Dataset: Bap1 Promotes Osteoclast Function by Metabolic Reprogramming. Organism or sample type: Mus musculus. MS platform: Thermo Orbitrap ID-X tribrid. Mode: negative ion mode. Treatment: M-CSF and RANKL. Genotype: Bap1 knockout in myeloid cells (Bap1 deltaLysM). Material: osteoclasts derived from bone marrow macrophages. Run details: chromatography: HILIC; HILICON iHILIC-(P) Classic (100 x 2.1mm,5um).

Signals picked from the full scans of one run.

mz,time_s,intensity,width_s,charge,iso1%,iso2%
116.929,13,9.4e4,13,-,-,-
94.981,15,7.3e5,11,-,-,-
91.022,15,1.5e5,23,1,5,3
166.054,15,9.9e4,11,-,-,-
155.002,15,6.0e4,9,-,-,-
94.981,21,7.2e5,6,-,-,-
94.981,22,7.4e5,9,-,-,-
116.929,22,9.9e4,11,-,-,-
112.986,22,7.9e4,17,-,-,-
155.002,22,6.2e4,13,-,-,-
94.981,26,6.9e5,11,-,-,-
255.233,28,2.2e5,23,-,-,-
166.054,28,9.6e4,13,1,5,-
116.929,36,1.2e5,9,-,-,-
94.981,40,6.7e5,8,-,-,-
194.906,40,1.4e5,34,-,-,-
166.054,43,8.8e4,11,-,-,-
116.929,45,1.3e5,26,-,-,-
112.986,45,7.9e4,21,-,-,-
273.127,49,4.7e5,7,2,20,-
841.505,49,9.0e4,7,-,-,-
433.141,49,8.4e4,7,-,-,-
112.052,49,6.3e4,62,-,-,-
311.169,51,1.2e7,7,1,17,4
325.184,51,1.2e7,7,1,17,4
339.199,51,5.7e6,7,1,18,3
298.943,51,4.4e6,7,1,3,4
297.153,51,4.3e6,7,1,16,3
265.148,51,1.1e6,7,1,9,4
248.080,51,9.7e5,8,2,27,-
94.981,51,7.5e5,8,-,-,-
321.174,51,4.5e5,7,-,-,-
473.283,51,3.0e5,7,1,26,-
819.519,51,2.7e5,8,1,21,24
141.021,51,2.5e5,7,-,-,-
865.498,51,1.7e5,8,1,52,-
323.169,51,1.5e5,7,-,-,-
867.519,51,1.5e5,8,-,-,-
91.022,51,1.3e5,29,-,-,-
309.153,51,1.3e5,5,-,-,-
435.958,51,1.3e5,7,-,-,-
353.215,51,1.2e5,7,-,-,-
821.535,51,1.2e5,8,1,53,-
274.048,51,1.2e5,7,-,-,-
305.179,51,1.1e5,7,-,-,-
255.088,51,1.1e5,7,-,-,-
279.164,51,1.1e5,7,-,-,-
249.078,51,9.8e4,8,-,-,-
307.159,51,9.3e4,5,-,-,-
776.524,51,8.9e4,8,-,-,-
465.305,51,8.6e4,7,-,-,-
747.519,51,8.4e4,8,-,-,-
866.499,51,8.2e4,8,-,-,-
750.504,51,8.2e4,8,-,-,-
843.513,51,7.6e4,7,-,-,-
489.278,51,7.5e4,7,-,-,-
283.138,51,7.4e4,5,-,-,-
869.531,51,7.3e4,7,-,-,-
337.184,51,6.5e4,7,-,-,-
269.122,51,6.4e4,7,-,-,-
183.011,51,6.4e4,7,-,-,-
354.246,51,5.2e4,5,-,-,-
774.539,51,5.1e4,10,-,-,-
234.065,51,4.8e4,8,-,-,-
327.233,52,4.3e5,7,1,20,-
885.546,52,3.0e5,12,1,52,20
176.046,52,2.9e5,5,-,-,-
365.342,52,2.3e5,7,1,33,-
810.528,52,2.3e5,7,1,44,-
883.537,52,2.1e5,10,1,45,-
834.526,52,2.0e5,7,1,49,-
241.072,52,1.9e5,8,2,25,-
90.010,52,1.5e5,10,-,-,-
837.551,52,1.5e5,8,1,49,-
339.326,52,1.4e5,7,-,-,-
239.129,52,1.3e5,8,-,-,-
305.249,52,1.2e5,7,-,-,-
857.522,52,1.1e5,10,-,-,-
555.272,52,1.1e5,7,-,-,-
884.531,52,1.0e5,7,-,-,-
168.989,52,9.9e4,7,-,-,-
190.062,52,9.3e4,7,-,-,-
236.097,52,9.1e4,7,-,-,-
221.155,52,9.0e4,8,-,-,-
95.025,52,8.2e4,8,-,-,-
235.170,52,8.2e4,7,-,-,-
865.506,52,7.1e4,12,-,-,-
786.527,52,6.8e4,8,1,40,-
132.020,52,6.5e4,8,-,-,-
808.514,52,5.8e4,8,1,36,-
788.546,52,5.8e4,8,1,63,-
367.358,52,5.4e4,7,-,-,-
160.052,52,5.3e4,8,-,-,-
249.150,52,5.0e4,8,-,-,-
760.514,52,4.9e4,7,1,45,-
269.140,52,4.8e4,7,-,-,-
881.522,52,4.8e4,5,-,-,-
253.145,52,4.7e4,8,-,-,-
255.233,54,3.1e7,5,1,17,1
283.264,54,1.9e7,7,1,20,1
227.202,54,2.8e6,7,1,13,-
281.249,54,1.7e6,7,1,17,-
241.218,54,1.4e6,7,1,16,-
199.170,54,1.3e6,8,1,10,-
253.218,54,8.8e5,7,1,15,-
293.176,54,7.4e5,7,1,17,-
269.249,54,7.2e5,7,1,15,-
303.233,54,6.9e5,7,1,19,-
257.176,54,3.7e5,7,-,-,-
213.186,54,3.4e5,8,1,15,-
329.248,54,3.0e5,7,1,30,-
146.036,54,2.7e5,8,-,-,-
267.233,54,2.6e5,7,-,-,-
279.233,54,2.6e5,7,-,-,-
365.117,54,2.4e5,8,1,17,-
269.212,54,2.1e5,7,-,-,-
225.186,54,1.8e5,7,-,-,-
104.025,54,1.6e5,15,-,-,-
297.243,54,1.6e5,7,1,21,-
112.986,54,1.6e5,8,-,-,-
311.296,54,1.6e5,8,-,-,-
301.217,54,1.5e5,7,-,-,-
162.982,54,1.5e5,8,-,-,-
239.202,54,1.4e5,7,-,-,-
236.105,54,1.1e5,7,-,-,-
298.239,54,1.1e5,7,-,-,-
195.139,54,1.1e5,7,-,-,-
271.228,54,1.1e5,10,-,-,-
326.270,54,8.5e4,7,-,-,-
299.259,54,8.4e4,8,-,-,-
325.311,54,7.0e4,7,-,-,-
287.141,54,6.4e4,10,-,-,-
173.497,54,6.1e4,12,-,-,-
119.025,54,6.1e4,12,-,-,-
301.157,54,5.9e4,7,-,-,-
297.280,54,5.8e4,7,-,-,-
773.537,54,5.1e4,10,-,-,-
187.134,54,4.8e4,15,-,-,-
143.108,54,4.8e4,10,-,-,-
70.817,54,4.8e4,7,-,-,-
267.160,54,4.8e4,7,-,-,-
93.009,55,5.6e5,8,-,-,-
185.155,55,3.9e5,7,-,-,-
249.114,55,3.6e5,7,1,15,-
172.142,55,1.8e5,7,-,-,-
94.005,55,1.5e5,7,-,-,-
187.007,55,1.2e5,5,-,-,-
155.108,55,9.6e4,8,-,-,-
173.496,55,8.6e4,13,-,-,-
509.290,55,7.9e4,5,-,-,-
401.088,55,5.0e4,7,-,-,-
357.149,55,4.8e4,5,-,-,-
157.123,57,7.1e6,8,1,12,-
143.108,57,1.1e6,7,1,7,-
126.020,57,2.2e5,5,-,-,-
524.299,57,2.1e5,7,1,27,-
619.289,57,1.6e5,7,1,31,-
181.052,57,8.8e4,8,-,-,-
155.002,57,8.7e4,57,-,-,-
301.121,57,8.3e4,7,-,-,-
185.118,57,8.2e4,10,-,-,-
201.113,57,7.3e4,7,-,-,-
303.138,57,6.3e4,7,-,-,-
307.112,57,6.2e4,7,-,-,-
177.092,57,6.2e4,7,-,-,-
522.284,57,4.8e4,5,-,-,-
242.176,59,7.3e5,8,1,10,-
171.103,59,3.6e5,8,1,11,-
599.320,59,3.4e5,7,-,-,-
321.095,59,3.1e5,7,-,-,-
129.092,59,2.9e5,8,1,7,-
129.056,59,2.2e5,7,-,-,-
597.304,59,1.8e5,7,-,-,-
107.025,59,1.4e5,7,-,-,-
169.098,59,1.0e5,8,-,-,-
163.076,59,8.1e4,8,-,-,-
207.012,59,7.8e4,7,-,-,-
571.289,59,6.6e4,5,-,-,-
142.087,59,4.7e4,7,-,-,-
388.155,60,2.6e5,8,1,22,-
748.524,60,1.0e5,10,1,43,-
722.513,60,9.9e4,8,-,-,-
187.098,60,5.6e4,18,-,-,-
766.535,60,5.0e4,7,1,53,-
98.949,62,9.7e5,7,-,-,-
115.076,62,7.6e5,7,1,5,-
130.931,62,2.8e5,5,-,-,-
171.012,62,2.7e5,7,-,-,-
417.214,62,2.6e5,8,1,20,-
157.087,62,2.0e5,8,-,-,-
165.056,62,9.2e4,7,-,-,-
155.083,62,8.1e4,7,-,-,-
228.161,62,6.8e4,7,-,-,-
149.061,62,6.7e4,7,-,-,-
658.357,62,6.0e4,7,-,-,-
764.526,62,5.9e4,7,-,-,-
128.072,62,5.0e4,5,-,-,-
764.518,62,4.9e4,10,-,-,-
255.233,64,2.9e6,7,-,-,-
300.193,64,8.4e5,8,1,12,-
